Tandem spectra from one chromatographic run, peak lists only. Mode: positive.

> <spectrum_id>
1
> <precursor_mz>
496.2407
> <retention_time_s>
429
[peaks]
307.1669  38
313.1783  27
315.1871  25
335.1615  402
336.1642  90
395.1825  870
396.1874  213
397.1844  30
435.2133  186
436.2180  52
496.2389  1000

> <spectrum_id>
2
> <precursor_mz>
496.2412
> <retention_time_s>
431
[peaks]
307.1718  17
313.1774  19
335.1616  340
336.1644  89
395.1825  763
395.2390  31
395.2499  25
396.1865  215
397.1947  34
435.2158  130
436.2183  33
496.2384  1000

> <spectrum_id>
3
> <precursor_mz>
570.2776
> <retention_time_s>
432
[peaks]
83.0510  22
85.0650  28
124.0395  60
149.0969  23
191.1048  34
315.1967  23
409.1979  110
410.2009  30
509.2524  1000
510.2544  304
511.2567  64
570.2764  113

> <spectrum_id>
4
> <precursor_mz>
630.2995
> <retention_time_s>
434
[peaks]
201.0909  21
333.1443  32
421.1996  40
509.2515  460
510.2544  134
511.2592  27
569.2739  1000
570.2760  350
571.2819  87
630.2963  214

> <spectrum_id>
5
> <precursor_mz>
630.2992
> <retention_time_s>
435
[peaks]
297.1874  22
333.1450  29
509.2513  420
510.2527  128
511.2577  29
569.2729  1000
570.2772  349
571.2777  66
628.3132  24
630.2977  222

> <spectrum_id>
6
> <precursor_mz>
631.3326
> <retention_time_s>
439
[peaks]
105.0336  692
251.1794  234
269.1907  339
279.1754  540
297.1849  1000
298.1881  239
315.1960  443
357.2029  132
371.2228  162
389.2317  150
419.2203  217
553.2780  241
569.2692  132
595.2940  316

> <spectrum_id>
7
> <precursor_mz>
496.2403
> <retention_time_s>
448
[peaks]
297.1858  22
307.1683  24
313.1808  37
315.1948  49
335.1609  393
336.1673  45
395.1838  924
396.1865  214
397.1913  36
435.2109  101
436.2158  38
496.2382  1000

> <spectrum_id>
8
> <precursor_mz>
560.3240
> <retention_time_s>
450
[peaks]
88.0769  1000
89.0816  49
131.0498  442
229.1245  32
267.1738  55
277.1609  31
295.1690  112
296.1734  23
313.1797  132
331.1880  21
495.2306  45
560.3293  37

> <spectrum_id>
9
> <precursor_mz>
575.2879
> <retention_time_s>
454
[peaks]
173.0956  138
223.1476  160
235.1477  217
247.1498  136
251.1434  221
263.1432  497
265.1583  474
275.1425  152
283.1685  179
293.1533  1000
294.1566  248
311.1633  331
353.1741  200
381.2057  158

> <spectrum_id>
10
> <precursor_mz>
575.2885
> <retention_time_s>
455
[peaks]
223.1479  143
235.1477  217
247.1486  119
251.1431  215
263.1432  475
265.1589  457
275.1432  121
283.1688  182
293.1540  1000
294.1566  216
311.1641  309
353.1754  216
367.1901  123
381.2061  148

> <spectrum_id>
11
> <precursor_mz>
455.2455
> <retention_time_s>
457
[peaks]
107.0498  113
219.1186  118
247.1464  191
251.1456  169
263.1418  639
264.1466  172
265.1587  332
275.1433  120
281.1548  153
293.1532  1000
294.1547  203
311.1629  153
367.1894  116
381.2048  227

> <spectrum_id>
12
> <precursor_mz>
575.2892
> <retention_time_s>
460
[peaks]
223.1481  151
235.1482  206
247.1478  136
251.1434  222
263.1435  498
265.1591  452
275.1432  129
283.1685  177
293.1541  1000
294.1575  219
311.1646  327
353.1749  221
367.1900  134
381.2063  157

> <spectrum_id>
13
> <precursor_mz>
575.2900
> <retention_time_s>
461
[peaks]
173.0958  133
223.1476  143
235.1479  200
247.1481  130
251.1429  225
263.1435  471
265.1591  445
283.1689  184
293.1544  1000
294.1577  218
311.1642  317
353.1752  223
367.1904  129
381.2059  164

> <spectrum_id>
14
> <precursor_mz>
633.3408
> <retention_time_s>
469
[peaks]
83.0511  487
105.0342  320
119.0860  281
158.0003  281
257.1867  435
265.1560  333
293.1519  616
295.1620  569
297.1872  297
311.1622  332
313.1762  551
353.1760  294
475.2304  792
515.2644  1000

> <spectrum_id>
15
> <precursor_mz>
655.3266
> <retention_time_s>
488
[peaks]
105.0335  747
173.0974  622
235.1474  279
247.1485  259
249.1647  284
265.1601  220
267.1761  415
277.1577  532
295.1693  457
313.1786  601
355.1930  330
475.2288  1000
537.2430  955
538.2576  219

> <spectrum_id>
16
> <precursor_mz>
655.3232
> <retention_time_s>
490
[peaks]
105.0334  561
124.0407  168
161.0967  176
235.1441  218
247.1476  192
249.1633  172
265.1624  246
267.1747  354
277.1590  220
285.1805  176
295.1689  671
313.1790  394
475.2353  732
537.2487  1000

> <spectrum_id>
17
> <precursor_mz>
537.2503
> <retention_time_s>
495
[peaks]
105.0327  193
131.0447  43
197.1355  47
229.1526  41
237.1274  44
239.1393  42
267.1734  85
285.1893  42
295.1690  161
296.1679  45
313.1784  1000
314.1848  152
331.1902  38
355.1931  38

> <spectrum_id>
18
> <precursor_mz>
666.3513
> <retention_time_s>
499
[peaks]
175.1111  1000
176.1150  127
245.1526  536
246.1569  108
265.1599  139
283.1664  85
293.1519  263
311.1625  197
381.2060  184
399.2147  118
441.2257  112
469.2567  173
529.2771  291
530.2803  107

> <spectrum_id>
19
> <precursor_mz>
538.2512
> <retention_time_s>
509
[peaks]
267.1723  65
295.1686  60
299.2041  51
327.1938  49
349.1750  89
377.1726  299
378.1808  67
395.1831  52
437.1920  1000
438.1961  338
439.2003  73
477.2237  428
478.2243  110
538.2485  741

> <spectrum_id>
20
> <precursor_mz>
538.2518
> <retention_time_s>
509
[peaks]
267.1760  100
295.1671  71
296.1690  48
327.1951  59
349.1723  97
377.1707  306
378.1755  67
395.1827  66
437.1939  1000
438.1927  318
477.2223  421
478.2252  124
479.2372  56
538.2469  775

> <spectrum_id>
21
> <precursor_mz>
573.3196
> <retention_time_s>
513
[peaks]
83.0487  127
105.0325  90
267.1700  171
277.1585  336
295.1689  1000
296.1750  103
313.1795  381
314.1826  68
331.1879  113
337.1790  234
355.1919  242
453.2308  115
454.2347  72
573.3174  218

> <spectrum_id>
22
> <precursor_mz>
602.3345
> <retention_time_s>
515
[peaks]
88.0774  1000
89.0805  75
109.1019  41
251.1410  72
263.1414  170
265.1587  276
277.1503  47
283.1671  95
293.1542  291
295.1669  59
313.1773  52
353.1797  75
381.2014  84
529.2733  67

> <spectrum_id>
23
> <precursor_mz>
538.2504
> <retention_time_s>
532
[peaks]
173.0960  53
267.1727  92
295.1682  63
327.1911  46
349.1794  82
377.1716  265
378.1772  74
395.1866  57
437.1942  1000
438.1949  239
439.1940  53
477.2256  333
478.2285  85
538.2493  575

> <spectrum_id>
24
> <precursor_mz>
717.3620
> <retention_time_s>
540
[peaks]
105.0360  69
124.0413  70
157.1167  60
173.1338  52
189.1255  72
239.1403  80
257.0909  86
279.1738  131
297.1859  278
298.1892  66
357.2005  227
417.2267  1000
418.2334  235
536.2733  56

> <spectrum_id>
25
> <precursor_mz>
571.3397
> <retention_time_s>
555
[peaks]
83.0500  260
89.0599  180
133.0990  144
145.0672  191
149.1104  152
211.1104  141
253.1219  193
267.1709  282
277.1615  271
295.1680  1000
313.1817  761
335.1598  166
395.2247  210
569.2497  271

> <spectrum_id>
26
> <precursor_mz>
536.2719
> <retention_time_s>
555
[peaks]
267.1738  21
295.1676  88
335.1619  123
336.1642  30
417.2027  26
435.2137  1000
436.2173  290
437.2204  43
536.2703  249

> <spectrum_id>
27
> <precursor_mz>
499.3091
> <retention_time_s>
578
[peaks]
151.1112  107
193.0850  50
207.1164  49
249.1645  46
251.1428  56
267.1752  92
277.1592  54
295.1703  252
296.1703  79
297.1846  53
313.1788  544
314.1838  127
331.1899  48
499.3035  1000

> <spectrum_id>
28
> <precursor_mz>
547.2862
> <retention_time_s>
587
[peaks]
88.0755  20
223.1468  18
296.1730  28
313.1792  18
314.1875  17
353.1697  28
360.1833  25
361.1577  37
378.1691  130
379.1691  380
380.1751  86
435.2137  25
545.2838  28
547.2834  1000

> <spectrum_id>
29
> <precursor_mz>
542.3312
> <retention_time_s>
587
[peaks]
225.1295  79
267.1738  326
277.1560  74
295.1677  698
296.1714  142
313.1798  646
314.1843  172
328.1955  96
339.1741  137
356.1850  273
357.1861  1000
358.1878  213
359.1780  80
525.2998  319

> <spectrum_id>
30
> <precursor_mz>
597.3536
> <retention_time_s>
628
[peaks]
107.0486  448
149.0954  320
161.0966  169
225.1310  169
227.1082  311
237.1630  294
251.1460  225
265.1616  292
283.1682  152
293.1522  481
294.1542  193
311.1639  1000
399.2143  370
459.2423  391

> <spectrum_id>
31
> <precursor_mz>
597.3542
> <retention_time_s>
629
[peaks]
107.0511  559
149.0993  242
195.1164  280
247.1466  257
265.1541  417
283.1694  281
293.1530  647
294.1643  287
297.1828  171
311.1628  1000
399.2162  502
400.2218  264
459.2386  646
477.2652  172

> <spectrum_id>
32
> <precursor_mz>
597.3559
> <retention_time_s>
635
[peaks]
160.0827  116
237.1652  223
251.1053  119
269.1894  182
279.1747  123
294.1571  112
297.1847  524
298.1852  134
311.1656  210
313.1779  120
399.2130  1000
400.2180  376
459.2376  810
460.2420  151

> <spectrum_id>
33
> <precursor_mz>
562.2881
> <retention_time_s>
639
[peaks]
201.0526  39
307.1631  40
335.1619  556
336.1646  112
337.1677  21
353.1714  27
395.1833  1000
396.1857  268
397.1906  38
501.2632  143
502.2664  63
562.2857  588

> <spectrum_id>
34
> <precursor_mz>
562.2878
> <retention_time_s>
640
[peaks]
189.0867  25
201.0504  31
307.1623  48
335.1608  490
336.1630  123
337.1656  21
353.1724  32
395.1838  1000
395.2458  52
396.1861  267
397.1919  39
501.2608  155
502.2673  65
562.2869  686

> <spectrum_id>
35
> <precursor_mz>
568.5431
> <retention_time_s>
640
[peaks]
107.0504  17
133.0636  22
163.0759  36
184.1697  186
203.1441  19
211.1136  13
267.1759  33
285.1797  13
295.1697  53
313.1784  107
355.1913  13
385.3781  14
461.2287  20
568.5419  1000

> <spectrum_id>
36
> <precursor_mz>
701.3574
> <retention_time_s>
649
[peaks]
134.0604  642
135.0642  51
253.0928  30
271.1080  1000
272.1104  141
273.1158  29
295.1728  45
313.1780  194
314.1832  58
583.2830  29
643.3003  443
644.3076  203
645.3044  32

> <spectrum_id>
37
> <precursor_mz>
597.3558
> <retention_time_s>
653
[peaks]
107.0491  262
135.0842  62
191.1447  442
192.1498  71
267.1747  117
277.1559  177
295.1700  1000
296.1735  178
311.1605  143
313.1799  870
314.1797  194
355.1897  60
373.2006  365
597.3558  94

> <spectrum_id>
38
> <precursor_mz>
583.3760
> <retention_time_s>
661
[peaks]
107.0488  201
177.1270  284
211.1116  108
225.1297  157
227.1053  169
239.1799  124
249.1653  137
267.1750  706
268.1779  101
277.1562  173
295.1691  1000
296.1745  201
313.1788  736
314.1854  110

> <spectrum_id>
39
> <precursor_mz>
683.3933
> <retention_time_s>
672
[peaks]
175.1081  161
227.1018  104
265.1610  129
293.1518  130
311.1654  181
312.1640  250
313.1749  163
353.1685  199
389.1762  121
503.2827  152
547.2950  133
565.4290  107
595.2826  111
683.3960  1000

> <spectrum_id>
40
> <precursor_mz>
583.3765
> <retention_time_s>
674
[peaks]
105.0716  67
134.0589  231
139.1121  79
209.0961  69
225.1280  90
253.1672  61
267.1762  126
277.1550  126
295.1723  333
311.1570  114
313.1790  1000
313.2315  65
314.1815  243
355.1930  106

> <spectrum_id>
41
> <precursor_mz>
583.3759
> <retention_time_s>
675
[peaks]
102.0903  222
133.1013  62
134.0601  881
147.1157  62
201.0989  68
267.1739  156
271.1068  469
295.1740  257
296.1757  81
311.1653  97
313.1780  1000
314.1847  122
315.1878  64
355.1863  60

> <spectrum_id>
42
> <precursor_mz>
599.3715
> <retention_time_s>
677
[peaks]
105.0336  58
115.0534  157
123.0789  86
171.1208  61
181.1046  57
197.0963  54
207.1145  86
209.0948  62
249.1628  57
295.1679  237
296.1819  55
311.1672  84
313.1782  1000
314.1831  163

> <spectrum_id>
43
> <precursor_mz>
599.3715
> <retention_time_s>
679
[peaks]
115.0554  339
116.0563  239
187.1128  105
205.1099  110
225.1294  90
267.1732  113
269.0964  105
293.1532  87
295.1696  503
296.1715  96
313.1797  1000
314.1842  155
373.2000  98
501.2606  110

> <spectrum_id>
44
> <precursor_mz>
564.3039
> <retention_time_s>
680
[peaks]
201.0525  27
295.1691  26
307.1675  32
313.1800  33
335.1620  546
336.1654  140
395.1830  1000
396.1855  236
397.1873  51
503.2771  172
504.2769  58
564.3015  549

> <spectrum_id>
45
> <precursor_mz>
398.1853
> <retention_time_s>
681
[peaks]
120.0447  47
134.0602  752
135.0626  52
136.0396  233
251.0831  122
255.0748  55
267.1750  46
269.0917  1000
270.0946  164
273.0877  165
277.1592  44
295.1697  178
296.1716  46
313.1796  123

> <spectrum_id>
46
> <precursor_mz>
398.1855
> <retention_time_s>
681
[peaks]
120.0443  41
134.0598  564
135.0635  45
136.0391  195
225.1264  29
251.0828  77
255.0743  53
267.1760  43
269.0918  1000
270.0947  163
273.0873  142
277.1583  34
295.1689  160
313.1801  98

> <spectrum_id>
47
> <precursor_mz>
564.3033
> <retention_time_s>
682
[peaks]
121.0642  23
201.0500  48
225.1275  22
295.1743  30
307.1677  57
313.1757  27
335.1607  566
336.1651  149
353.1734  38
395.1825  1000
396.1863  311
503.2746  160
504.2776  65
564.2997  542

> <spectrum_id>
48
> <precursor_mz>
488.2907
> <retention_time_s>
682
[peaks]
103.0758  519
104.0811  67
147.1019  470
191.1277  130
207.0841  76
239.0961  90
251.1132  364
252.1144  98
295.1382  89
339.1678  82
381.2103  436
382.2137  114
399.2170  121
488.2894  1000

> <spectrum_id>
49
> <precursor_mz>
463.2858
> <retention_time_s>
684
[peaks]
81.0354  41
83.0503  48
93.0696  40
95.0496  130
107.0846  42
109.0642  36
123.1175  35
133.1012  173
151.1117  1000
152.1155  133
295.1689  70
296.1693  34
313.1772  38
463.2816  91

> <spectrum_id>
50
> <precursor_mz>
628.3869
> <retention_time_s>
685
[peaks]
88.0760  1000
89.0798  96
109.1015  36
151.1115  88
247.1497  50
265.1577  112
275.1419  64
283.1685  48
293.1526  187
295.1678  48
311.1644  366
312.1670  47
313.1787  279
314.1815  49

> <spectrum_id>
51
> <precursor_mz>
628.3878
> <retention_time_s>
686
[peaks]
88.0767  1000
89.0780  60
145.1043  39
151.1114  53
195.1171  36
225.1265  40
265.1594  82
293.1559  172
295.1680  120
311.1635  417
312.1707  105
313.1790  271
353.1762  51
628.3896  38

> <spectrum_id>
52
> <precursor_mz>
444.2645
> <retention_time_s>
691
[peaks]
103.0752  948
104.0798  77
147.1018  913
148.1053  48
207.0873  94
239.0950  112
295.1378  388
295.1829  37
296.1404  104
337.1862  1000
338.1877  296
339.1828  39
355.1983  63
444.2611  265

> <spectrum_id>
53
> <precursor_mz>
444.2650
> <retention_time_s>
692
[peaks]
103.0753  707
104.0796  38
147.1019  717
148.1046  39
207.0895  53
239.0934  76
295.1386  416
296.1399  85
337.1859  1000
338.1872  237
339.1862  96
355.1962  38
425.3827  28
444.2595  302

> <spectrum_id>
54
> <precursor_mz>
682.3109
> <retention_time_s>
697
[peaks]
293.1536  41
311.1617  82
333.1452  199
334.1487  48
365.1693  79
393.1667  653
394.1684  153
455.1835  477
456.1866  154
515.2033  1000
516.2083  325
517.2057  67
559.2657  45
682.3076  795

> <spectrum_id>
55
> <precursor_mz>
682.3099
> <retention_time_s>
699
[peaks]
88.0775  53
311.1661  77
333.1481  148
365.1711  69
393.1667  707
394.1703  183
455.1844  465
456.1833  144
515.2040  1000
515.2719  57
516.2054  428
517.2144  77
559.2701  42
682.3026  896

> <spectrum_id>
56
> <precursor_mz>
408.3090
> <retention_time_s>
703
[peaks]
109.1005  126
149.1314  124
150.0900  88
163.1505  179
191.1781  154
221.1744  350
222.1821  170
236.1611  510
248.1580  83
250.1776  1000
251.1826  174
266.1705  275
362.3058  91
406.2918  88

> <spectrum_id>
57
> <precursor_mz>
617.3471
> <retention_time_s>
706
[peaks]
217.1211  46
287.1594  47
295.1711  106
296.1709  35
313.1790  82
317.1508  48
335.1597  617
336.1654  81
353.1709  28
423.2133  787
423.2728  72
424.2181  316
425.2216  36
617.3447  1000

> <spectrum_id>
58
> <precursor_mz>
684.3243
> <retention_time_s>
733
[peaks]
283.1721  54
293.1517  45
311.1640  110
333.1456  219
334.1465  51
365.1754  62
393.1671  646
394.1679  151
427.1899  47
455.1854  476
456.1840  119
515.2047  1000
516.2082  322
684.3226  790

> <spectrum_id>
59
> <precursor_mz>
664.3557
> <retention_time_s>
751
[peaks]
293.1488  35
311.1669  52
312.1627  29
333.1490  153
393.1667  262
394.1700  59
407.2212  42
435.2144  540
436.2153  135
495.2351  1000
495.3215  50
496.2370  351
497.2406  90
664.3539  723

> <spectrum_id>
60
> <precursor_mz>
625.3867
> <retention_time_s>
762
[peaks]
95.0825  260
179.1500  229
235.1236  275
249.1649  348
267.1823  240
277.1581  225
295.1694  1000
311.1600  194
312.1645  304
313.1879  381
338.1981  229
355.1955  372
465.3303  249
567.3333  253

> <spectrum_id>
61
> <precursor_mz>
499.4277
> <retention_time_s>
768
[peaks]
88.0791  438
107.0498  258
109.1006  288
120.0870  174
167.0436  167
169.0353  216
203.1805  1000
395.2994  223
441.3804  218
457.1256  411
481.3674  176
497.3650  230
497.4404  181
499.4206  633

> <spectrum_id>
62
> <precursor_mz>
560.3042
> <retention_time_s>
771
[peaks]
105.0332  202
221.1337  83
239.1418  464
240.1444  106
241.1585  73
257.1517  155
263.1805  98
267.1743  102
271.2064  75
281.1891  235
295.1685  258
299.1992  409
313.1789  1000
314.1845  84

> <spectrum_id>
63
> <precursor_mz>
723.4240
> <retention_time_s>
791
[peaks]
81.0832  29
89.0597  64
109.1015  50
122.0750  33
145.1007  31
163.1480  30
203.1837  41
224.0130  31
249.1781  30
259.2438  33
279.2263  53
410.3731  48
585.4178  77
723.4230  1000

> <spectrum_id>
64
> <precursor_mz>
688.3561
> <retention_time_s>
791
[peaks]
177.1263  41
311.1665  48
333.1450  135
365.1675  34
393.1684  467
394.1676  156
499.2801  32
527.2767  421
528.2826  177
529.2828  35
587.2957  1000
588.2995  297
589.2974  99
688.3520  964

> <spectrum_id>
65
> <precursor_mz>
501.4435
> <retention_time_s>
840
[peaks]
121.1032  220
137.1346  172
247.2062  232
299.1977  205
423.3645  294
424.3602  196
425.3751  1000
426.3845  243
441.3656  226
443.3929  243
465.3746  583
466.3656  301
499.4070  206
501.4454  401

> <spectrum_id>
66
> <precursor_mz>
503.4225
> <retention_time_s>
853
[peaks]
109.1029  93
121.0995  55
167.0405  82
168.0375  609
191.1769  259
203.1814  83
217.1951  93
360.3253  95
407.3598  69
423.3596  81
425.3758  1000
426.3799  311
443.3779  66
503.4264  50

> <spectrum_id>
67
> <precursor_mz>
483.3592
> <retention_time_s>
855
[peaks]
123.1116  73
135.1134  54
141.0523  68
149.1313  65
167.0679  87
191.1803  147
217.2023  67
227.2084  54
338.3371  69
425.3021  264
425.3764  133
426.3192  73
426.3947  53
483.3583  1000

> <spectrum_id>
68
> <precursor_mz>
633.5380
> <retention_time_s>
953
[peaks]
109.1001  120
123.1228  109
149.1325  236
163.1485  192
189.1596  178
191.1772  247
203.1764  236
217.1986  97
229.1888  137
257.2194  97
349.1436  80
409.3813  1000
410.3842  167
575.4776  310

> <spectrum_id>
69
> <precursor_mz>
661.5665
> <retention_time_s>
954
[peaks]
88.0769  794
95.0846  79
149.1309  70
177.0534  70
191.1784  262
203.1763  208
205.1958  90
285.2606  74
409.3801  1000
409.4443  88
409.4702  72
410.3806  149
643.5890  139
644.5844  113

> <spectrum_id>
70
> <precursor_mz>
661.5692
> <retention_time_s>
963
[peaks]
88.0762  1000
89.0800  104
95.0853  88
147.1154  69
149.1305  71
171.0140  66
191.1783  373
203.1807  86
205.1959  104
219.2063  69
409.3823  942
410.3846  157
600.4786  79
643.5814  270

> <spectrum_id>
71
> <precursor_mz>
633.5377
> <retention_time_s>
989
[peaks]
109.0986  48
121.0991  50
135.1163  51
137.1354  64
149.1336  123
167.1048  80
191.1794  190
203.1780  110
217.1941  98
219.2107  92
259.2395  53
271.2400  38
409.3828  1000
410.3842  155

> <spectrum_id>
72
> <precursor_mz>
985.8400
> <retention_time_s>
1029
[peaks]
95.0858  44
109.1010  49
121.1014  59
149.1318  61
163.1473  67
167.1066  182
191.1797  109
205.1947  51
219.2107  236
409.3829  976
410.3861  296
411.3623  1000
412.3655  315
413.3677  45

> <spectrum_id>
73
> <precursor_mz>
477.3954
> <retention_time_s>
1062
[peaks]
93.0700  260
107.0472  114
107.0878  88
121.1006  571
131.0865  66
137.0972  90
149.0958  1000
150.1013  86
177.1281  543
178.1295  83
223.1174  64
459.2874  77
475.3983  395
477.3961  227

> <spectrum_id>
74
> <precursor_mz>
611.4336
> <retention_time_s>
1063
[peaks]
83.0859  26
107.0492  151
145.0283  82
177.0550  1000
177.1267  308
178.0569  97
178.1309  40
247.0587  22
425.3725  28

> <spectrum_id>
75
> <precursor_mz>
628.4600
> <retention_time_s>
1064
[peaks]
107.0491  72
145.0286  76
177.0546  1000
177.1274  151
178.0579  115

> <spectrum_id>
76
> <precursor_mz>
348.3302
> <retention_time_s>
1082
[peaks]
95.0870  206
109.1012  122
123.1155  133
159.1405  153
221.2271  154
230.1428  195
239.2363  1000
240.2422  133
290.1651  143
313.2078  156
313.2380  160
313.2735  780
314.2756  167
331.2916  465

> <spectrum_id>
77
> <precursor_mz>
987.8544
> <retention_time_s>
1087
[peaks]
109.1013  50
121.1016  49
149.1334  50
167.1070  117
191.1801  153
203.1798  85
205.1951  89
217.1955  48
219.2111  40
409.3842  662
410.3875  209
413.3792  1000
414.3824  312
415.3867  40

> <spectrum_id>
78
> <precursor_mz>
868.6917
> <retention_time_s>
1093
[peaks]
262.2542  29
280.2667  37
688.6253  99
689.6237  57
690.6396  74
691.6503  24
706.6356  1000
707.6392  461
708.6479  423
709.6542  115
868.6855  41

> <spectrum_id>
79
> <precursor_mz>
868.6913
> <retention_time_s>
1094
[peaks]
280.2589  23
688.6257  69
689.6249  42
690.6450  74
691.6525  31
706.6342  1000
707.6381  396
708.6489  692
709.6514  217
868.6854  55

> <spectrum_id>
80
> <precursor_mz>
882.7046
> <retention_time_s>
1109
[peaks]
197.0826  95
279.0848  110
307.0815  359
325.0919  1000
326.0987  107
381.1547  773
382.1592  156
399.1607  107
437.2163  219
493.2815  98
511.2903  168
623.4135  407
624.4246  137
735.5378  200

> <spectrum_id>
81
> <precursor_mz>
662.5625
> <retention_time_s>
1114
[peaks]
88.0758  1000
89.0793  43
109.0992  31
135.1169  36
161.1314  27
171.0093  40
189.1657  56
191.1813  86
219.2112  39
391.3046  47
409.3827  133
410.3842  48
643.5882  142
644.5923  70

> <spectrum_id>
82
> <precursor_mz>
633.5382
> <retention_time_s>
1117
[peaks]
95.0858  78
137.1327  85
149.1305  106
163.1467  87
167.1094  118
179.1796  99
191.1785  289
203.1789  93
205.1951  226
217.1936  96
219.2127  174
409.3847  1000
410.3839  188
601.4796  86

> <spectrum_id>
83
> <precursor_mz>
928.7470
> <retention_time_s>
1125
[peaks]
730.6679  170
731.6805  64
748.6812  1000
749.6864  499
750.6892  114
910.7313  97
911.7377  80

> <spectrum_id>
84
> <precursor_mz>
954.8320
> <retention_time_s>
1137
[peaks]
109.1011  34
137.1329  48
191.1791  176
205.1950  47
217.1954  31
219.2106  196
259.2412  39
409.3830  1000
410.3863  331
411.3885  38
469.4040  390
470.4075  135
486.4305  176
487.4341  60

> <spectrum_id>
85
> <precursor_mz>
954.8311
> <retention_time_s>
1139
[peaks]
137.1322  34
149.1326  32
191.1792  160
205.1960  39
217.1944  32
219.2108  180
259.2416  31
409.3821  1000
410.3857  340
411.3887  45
469.4026  417
470.4066  133
486.4286  197
487.4325  59

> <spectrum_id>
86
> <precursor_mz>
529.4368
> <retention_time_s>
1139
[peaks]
107.0477  110
121.0618  153
133.0654  249
147.1164  195
175.1107  826
177.0544  93
191.1786  249
205.1925  114
219.2084  230
409.3818  1000
410.3844  521
411.3907  127
469.3972  223
470.4095  122

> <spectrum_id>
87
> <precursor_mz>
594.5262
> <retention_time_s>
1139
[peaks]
95.0850  75
109.1000  139
121.1009  102
123.1168  75
137.1311  118
149.1317  116
151.1109  104
169.1215  97
191.1782  290
203.1794  79
205.1953  174
217.1963  76
409.3814  1000
410.3845  284

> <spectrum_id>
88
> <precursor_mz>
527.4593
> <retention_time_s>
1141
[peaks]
95.0855  71
109.1018  89
133.0871  46
137.0583  63
177.0550  1000
178.0600  76
195.0648  879
196.0668  74
219.2177  77
409.3787  487
410.3849  100
465.4586  57
469.4048  94
525.4255  67

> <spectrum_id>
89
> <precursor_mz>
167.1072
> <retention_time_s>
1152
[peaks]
79.0554  417
81.0695  263
93.0381  128
93.0694  647
97.0643  128
107.0488  821
111.0459  286
121.1008  1000
123.1131  115
124.0862  224
131.0847  399
149.0968  628
150.0999  126
167.1089  572

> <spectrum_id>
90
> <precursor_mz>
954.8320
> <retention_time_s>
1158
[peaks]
109.1015  44
149.1324  85
163.1489  63
189.1636  40
191.1798  357
203.1805  54
205.1953  87
217.1950  165
219.2107  226
409.3840  1000
410.3867  297
469.4050  663
470.4083  216
486.4333  50

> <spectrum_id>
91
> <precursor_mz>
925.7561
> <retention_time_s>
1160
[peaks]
261.2229  33
278.2482  38
295.0881  39
313.0916  226
331.1031  40
443.2302  40
555.3535  53
667.4770  52
744.6844  187
745.6921  82
762.6990  1000
763.7009  514
764.7045  159
925.7552  53

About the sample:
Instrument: Maxis II q-TOF
Study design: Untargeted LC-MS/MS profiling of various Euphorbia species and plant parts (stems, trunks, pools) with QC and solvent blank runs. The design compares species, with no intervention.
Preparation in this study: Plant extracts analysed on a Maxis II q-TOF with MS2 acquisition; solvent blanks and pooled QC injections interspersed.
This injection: run type: pooled QC
Project: Various plant parts
Keywords: Euphorbia, LC-MS
